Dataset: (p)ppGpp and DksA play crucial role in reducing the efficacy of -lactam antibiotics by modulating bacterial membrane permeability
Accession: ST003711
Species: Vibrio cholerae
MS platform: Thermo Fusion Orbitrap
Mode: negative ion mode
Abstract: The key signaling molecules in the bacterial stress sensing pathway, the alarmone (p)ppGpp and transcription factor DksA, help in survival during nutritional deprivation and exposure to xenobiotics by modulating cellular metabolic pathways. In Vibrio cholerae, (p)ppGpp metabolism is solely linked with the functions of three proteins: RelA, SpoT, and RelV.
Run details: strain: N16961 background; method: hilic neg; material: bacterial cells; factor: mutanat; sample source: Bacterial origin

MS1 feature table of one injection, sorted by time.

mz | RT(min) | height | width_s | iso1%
154.9282 | 6.55 | 2.5e4 | 27 | -
444.7656 | 6.55 | 1.9e4 | 25 | -
332.8778 | 6.55 | 1.4e4 | 30 | -
562.7271 | 6.55 | 1.3e4 | 16 | -
268.8794 | 6.55 | 1.3e4 | 30 | -
366.7911 | 6.55 | 1.1e4 | 28 | -
288.8247 | 6.55 | 1.0e4 | 16 | -
288.1567 | 6.55 | 1.0e4 | 9 | -
542.7242 | 6.55 | 9.6e3 | 16 | -
580.6986 | 6.55 | 9.5e3 | 14 | -
518.6980 | 6.55 | 9.3e3 | 18 | -
540.7453 | 6.55 | 7.7e3 | 30 | -
714.6337 | 6.55 | 7.7e3 | 12 | -
312.1722 | 6.55 | 6.5e3 | 44 | -
678.6570 | 6.55 | 6.2e3 | 12 | -
118.0409 | 6.55 | 6.1e3 | 35 | -
127.0399 | 6.55 | 5.7e3 | 37 | -
270.8766 | 6.55 | 5.4e3 | 27 | -
540.6799 | 6.55 | 5.3e3 | 11 | -
368.8537 | 6.55 | 4.9e3 | 25 | -
404.8123 | 6.58 | 2.6e4 | 30 | -
308.8326 | 6.58 | 2.0e4 | 28 | -
412.8827 | 6.58 | 1.7e4 | 41 | -
344.7912 | 6.58 | 1.2e4 | 32 | -
276.9499 | 6.58 | 1.2e4 | 21 | -
464.7501 | 6.58 | 1.2e4 | 14 | -
418.7238 | 6.58 | 9.0e3 | 23 | -
428.7916 | 6.58 | 8.3e3 | 32 | -
316.8641 | 6.58 | 7.8e3 | 41 | -
420.7212 | 6.58 | 7.5e3 | 27 | -
798.6158 | 6.58 | 7.4e3 | 7 | -
257.2399 | 6.58 | 6.9e3 | 44 | -
538.6826 | 6.58 | 6.7e3 | 14 | -
474.9218 | 6.58 | 6.3e3 | 27 | -
556.6540 | 6.58 | 4.8e3 | 12 | -
129.0556 | 6.61 | 4.1e4 | 79 | -
290.8613 | 6.61 | 2.5e4 | 30 | -
380.7678 | 6.61 | 1.9e4 | 27 | -
426.7940 | 6.61 | 1.9e4 | 27 | -
406.8098 | 6.61 | 1.6e4 | 27 | -
382.7652 | 6.61 | 1.5e4 | 28 | -
364.7938 | 6.61 | 1.4e4 | 28 | -
130.9571 | 6.61 | 1.3e4 | 18 | -
402.7497 | 6.61 | 8.6e3 | 19 | -
456.6977 | 6.61 | 8.2e3 | 21 | -
143.9155 | 6.61 | 8.2e3 | 32 | -
99.0086 | 6.61 | 7.7e3 | 37 | -
502.7241 | 6.61 | 6.8e3 | 25 | -
215.0099 | 6.61 | 6.7e3 | 34 | -
466.7474 | 6.61 | 6.2e3 | 21 | -
122.0327 | 6.61 | 5.8e3 | 39 | -
384.7626 | 6.61 | 5.7e3 | 25 | -
390.7967 | 6.61 | 5.6e3 | 21 | -
123.0086 | 6.61 | 5.6e3 | 34 | -
339.2001 | 6.61 | 5.4e3 | 35 | -
258.0386 | 6.64 | 3.6e4 | 12 | -
116.9284 | 6.64 | 2.8e4 | 32 | -
388.8383 | 6.64 | 2.1e4 | 27 | -
376.9449 | 6.64 | 1.2e4 | 28 | -
391.0211 | 6.64 | 1.1e4 | 44 | -
292.8586 | 6.64 | 1.0e4 | 28 | -
390.8359 | 6.64 | 1.0e4 | 27 | -
123.0279 | 6.64 | 9.2e3 | 53 | -
478.7450 | 6.64 | 9.1e3 | 25 | -
135.0310 | 6.64 | 9.0e3 | 21 | -
328.8173 | 6.64 | 7.9e3 | 28 | -
404.7470 | 6.64 | 7.9e3 | 21 | -
140.9860 | 6.64 | 6.8e3 | 37 | -
454.7004 | 6.64 | 6.4e3 | 23 | -
542.7428 | 6.64 | 6.2e3 | 30 | -
512.8776 | 6.64 | 5.5e3 | 16 | -
526.7689 | 6.64 | 5.0e3 | 21 | -
218.0065 | 6.64 | 4.9e3 | 35 | -
601.1393 | 6.67 | 1.8e4 | 7 | -
106.0409 | 6.67 | 1.5e4 | 55 | -
109.0406 | 6.67 | 1.4e4 | 55 | -
366.8564 | 6.67 | 9.1e3 | 28 | -
549.1675 | 6.67 | 8.7e3 | 7 | -
266.8169 | 6.67 | 8.3e3 | 27 | -
171.0662 | 6.67 | 7.8e3 | 51 | -
124.0402 | 6.67 | 7.4e3 | 90 | -
112.9991 | 6.67 | 7.1e3 | 50 | -
372.8644 | 6.67 | 7.0e3 | 25 | -
95.0249 | 6.67 | 6.0e3 | 50 | -
239.0167 | 6.67 | 5.3e3 | 9 | -
291.0275 | 6.67 | 5.2e3 | 25 | -
116.9723 | 6.70 | 5.8e4 | 14 | -
539.1388 | 6.70 | 3.4e4 | 7 | -
341.1091 | 6.70 | 1.5e4 | 7 | -
541.1353 | 6.70 | 9.7e3 | 7 | -
194.9058 | 6.70 | 9.2e3 | 23 | -
178.8409 | 6.70 | 8.8e3 | 46 | -
524.7718 | 6.70 | 8.4e3 | 28 | -
185.0819 | 6.70 | 7.6e3 | 57 | -
638.7219 | 6.70 | 5.7e3 | 9 | -
628.1544 | 6.73 | 5.8e4 | 7 | 29
416.2153 | 6.73 | 1.1e4 | 7 | -
488.8129 | 6.73 | 7.5e3 | 23 | -
185.1547 | 6.73 | 7.0e3 | 41 | -
418.3258 | 6.73 | 6.8e3 | 46 | -
